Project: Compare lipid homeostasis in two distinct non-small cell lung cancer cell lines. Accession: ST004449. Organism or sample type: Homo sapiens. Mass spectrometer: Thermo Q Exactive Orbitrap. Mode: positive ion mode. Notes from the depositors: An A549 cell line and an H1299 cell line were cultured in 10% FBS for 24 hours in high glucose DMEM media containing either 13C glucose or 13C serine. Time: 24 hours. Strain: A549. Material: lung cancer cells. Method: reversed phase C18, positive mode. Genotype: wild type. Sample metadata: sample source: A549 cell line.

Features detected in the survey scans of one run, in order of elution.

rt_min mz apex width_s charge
10.20 827.553 3.4e5 5 1
10.20 846.524 3.0e5 6 1
10.20 871.514 2.4e5 5 1
10.22 399.346 1.3e6 17 1
10.22 381.333 2.7e5 7 -
10.23 779.590 7.5e5 6 1
10.23 566.454 7.3e5 6 1
10.23 776.578 4.1e5 12 -
10.23 801.576 3.3e5 10 1
10.25 522.392 3.3e5 5 1
10.25 293.174 3.0e5 23 -
10.28 760.557 2.7e5 7 1
10.29 366.373 3.2e6 6 1
10.29 388.355 6.0e5 6 1
10.29 661.528 5.1e5 6 1
10.29 719.570 4.1e5 6 1
10.31 1067.684 2.0e6 6 1
10.31 774.565 9.0e5 10 1
10.31 1089.666 6.2e5 6 1
10.31 777.575 5.8e5 23 1
10.31 1111.648 2.7e5 6 1
10.31 796.547 2.5e5 16 1
10.34 275.164 2.8e5 19 -
10.38 786.572 5.3e5 6 1
10.38 369.351 3.2e5 8 1
10.38 537.391 3.1e5 6 1
10.38 791.527 2.8e5 6 1
10.39 578.513 1.4e6 10 1
10.39 712.533 7.7e5 6 1
10.39 421.284 5.8e5 5 1
10.39 425.339 5.7e5 4 1
10.39 626.513 4.8e5 6 1
10.39 690.551 2.8e5 7 -
10.39 623.503 2.6e5 6 -
10.41 588.547 3.2e5 10 1
10.42 1184.771 2.5e6 5 1
10.42 884.525 1.9e6 6 1
10.42 1206.753 1.8e6 6 1
10.42 881.515 1.6e6 6 1
10.42 610.540 1.3e6 6 1
10.42 612.547 1.3e6 6 1
10.42 608.533 1.1e6 6 -
10.42 862.542 1.0e6 6 1
10.42 614.553 8.5e5 6 1
10.42 859.533 8.0e5 5 -
10.42 551.559 8.0e5 6 1
10.42 609.536 7.8e5 6 -
10.42 906.508 7.3e5 5 1
10.42 860.528 7.1e5 10 1
10.42 731.622 6.8e5 6 1
10.42 892.551 6.1e5 6 1
10.42 603.879 5.9e5 6 2
10.42 606.527 5.8e5 6 -
10.42 903.497 5.8e5 6 1
10.42 713.611 5.7e5 5 1
10.42 1228.736 5.5e5 6 1
10.42 890.544 5.4e5 5 1
10.42 607.530 5.3e5 6 -
10.42 1166.760 4.3e5 5 1
10.42 870.568 3.7e5 5 1
10.42 879.570 3.6e5 5 -
10.42 896.567 3.3e5 6 1
10.42 586.539 3.3e5 10 1
10.42 868.560 3.2e5 6 1
10.42 616.560 3.2e5 4 -
10.42 888.538 3.0e5 5 1
10.42 876.556 2.8e5 4 1
10.42 569.569 2.7e5 6 -
10.42 804.594 2.6e5 11 1
10.42 590.553 2.6e5 10 1
10.42 914.535 2.5e5 5 1
10.42 642.506 2.4e5 6 1
10.42 753.575 2.4e5 5 -
10.44 893.675 2.3e6 5 1
10.44 594.874 1.6e6 6 2
10.44 274.092 9.3e5 6 -
10.44 875.664 8.6e5 5 1
10.44 575.503 5.8e5 11 1
10.44 614.870 5.7e5 5 2
10.44 800.580 5.2e5 18 -
10.44 292.102 3.7e5 6 -
10.44 639.495 2.7e5 3 1
10.45 599.255 7.2e5 5 1
10.45 604.211 3.2e5 4 -
10.47 423.323 4.2e5 6 1
10.48 850.251 1.2e6 5 1
10.50 687.543 5.3e5 7 1
10.50 852.558 3.4e5 6 1
10.50 445.367 3.1e5 7 -
10.50 387.289 3.0e5 13 -
10.51 652.528 1.1e6 6 1
10.51 371.294 3.0e5 5 -
10.51 649.518 2.6e5 5 -
10.52 738.548 2.5e6 6 1
10.52 932.522 2.5e6 7 1
10.52 623.312 2.4e6 5 1
10.52 885.548 1.6e6 6 1
10.52 717.551 1.2e6 5 1
10.52 628.267 8.5e5 5 1
10.52 455.313 7.4e5 14 1
10.52 696.672 3.4e5 5 -
10.52 920.573 3.1e5 7 1
10.52 640.566 2.9e5 4 1
10.52 665.512 2.7e5 6 1
10.52 1017.498 2.6e5 8 -
10.54 907.530 2.6e6 6 1
10.54 905.585 2.1e6 5 1
10.54 627.525 2.1e6 6 -
10.54 488.394 1.9e6 5 1
10.54 716.566 1.2e6 5 -
10.54 433.331 1.1e6 14 1
10.54 929.512 8.9e5 6 1
10.54 327.252 8.2e5 5 1
10.54 554.514 7.9e5 5 1
10.54 668.521 7.8e5 8 1
10.54 493.349 7.6e5 5 1
10.54 902.573 7.2e5 5 1
10.54 636.555 6.8e5 7 -
10.54 990.481 6.3e5 6 1
10.54 634.548 4.9e5 7 -
10.54 916.561 3.3e5 5 1
10.54 608.464 3.1e5 5 -
10.54 926.509 3.1e5 5 -
10.54 642.575 3.1e5 6 -
10.55 639.583 2.0e6 6 1
10.55 716.640 1.9e6 6 1
10.55 339.289 1.1e6 8 1
10.55 638.562 7.2e5 6 -
10.55 342.299 6.8e5 7 1
10.55 635.551 4.0e5 6 -
10.55 715.645 2.8e5 5 -
10.57 366.108 1.5e6 359 -
10.57 764.545 1.2e6 6 1
10.57 767.554 6.8e5 6 1
10.57 413.362 6.2e5 15 1
10.57 435.344 4.9e5 17 1
10.57 425.339 3.5e5 6 1
10.57 647.422 2.9e5 5 1
10.57 750.565 2.8e5 7 1
10.58 570.547 1.6e6 6 1
10.58 786.525 3.7e5 5 -
10.58 907.690 3.3e5 4 -
10.58 601.881 2.6e5 4 2
10.60 801.549 8.2e5 5 1
10.60 806.505 2.9e5 4 1
10.60 385.273 2.6e5 5 -
10.61 367.335 4.0e5 11 -
10.61 439.354 3.1e5 7 -
10.61 686.181 2.4e5 6 -
10.63 592.529 6.1e5 9 1
10.63 779.528 5.4e5 5 -
10.63 634.480 2.5e5 6 -
10.64 683.570 3.0e6 5 1
10.64 681.562 2.6e6 5 1
10.64 687.583 1.7e6 5 1
10.64 679.556 1.3e6 4 1
10.64 703.545 9.4e5 5 1
10.64 707.558 7.9e5 5 1
10.64 755.484 7.4e5 5 1
10.64 701.538 5.3e5 5 1
10.64 691.596 4.6e5 5 1
10.66 477.390 3.2e5 8 -
10.66 626.215 2.6e5 3 1
10.67 362.339 1.4e6 5 1
10.67 575.358 5.0e5 56 -
10.68 895.530 5.2e5 5 1
10.68 876.558 4.1e5 4 -
10.68 439.377 4.0e5 10 1
10.68 873.546 2.7e5 4 1
10.68 920.522 2.4e5 4 -
10.70 616.528 1.6e6 6 1
10.70 613.518 1.2e6 6 1
10.70 898.539 7.2e5 6 1
10.70 479.370 3.5e5 7 -
10.70 585.523 2.4e5 4 -
10.70 793.577 2.4e5 7 1
10.71 697.569 2.6e6 6 1
10.71 711.524 1.4e6 5 1
10.71 708.513 1.2e6 5 -
10.71 707.510 9.9e5 5 -
10.71 706.507 9.8e5 5 -
10.71 782.533 7.2e5 5 -
10.71 717.545 6.8e5 5 1
10.71 893.611 5.5e5 4 -
10.71 271.312 3.4e5 4 -
10.71 993.552 2.7e5 4 -
10.71 758.447 2.5e5 3 -
10.71 662.512 2.4e5 8 -
10.73 700.488 3.0e6 5 1
10.73 876.627 1.6e6 5 -
10.73 703.498 1.3e6 5 1
10.73 854.646 1.3e6 6 -
10.73 709.517 1.3e6 5 -
10.73 701.583 1.3e6 4 1
10.73 710.521 1.2e6 5 -
10.73 935.592 1.2e6 5 1
10.73 715.537 1.1e6 5 1
10.73 531.547 9.9e5 6 1
10.73 720.554 5.0e5 5 -
10.73 721.558 4.6e5 6 1
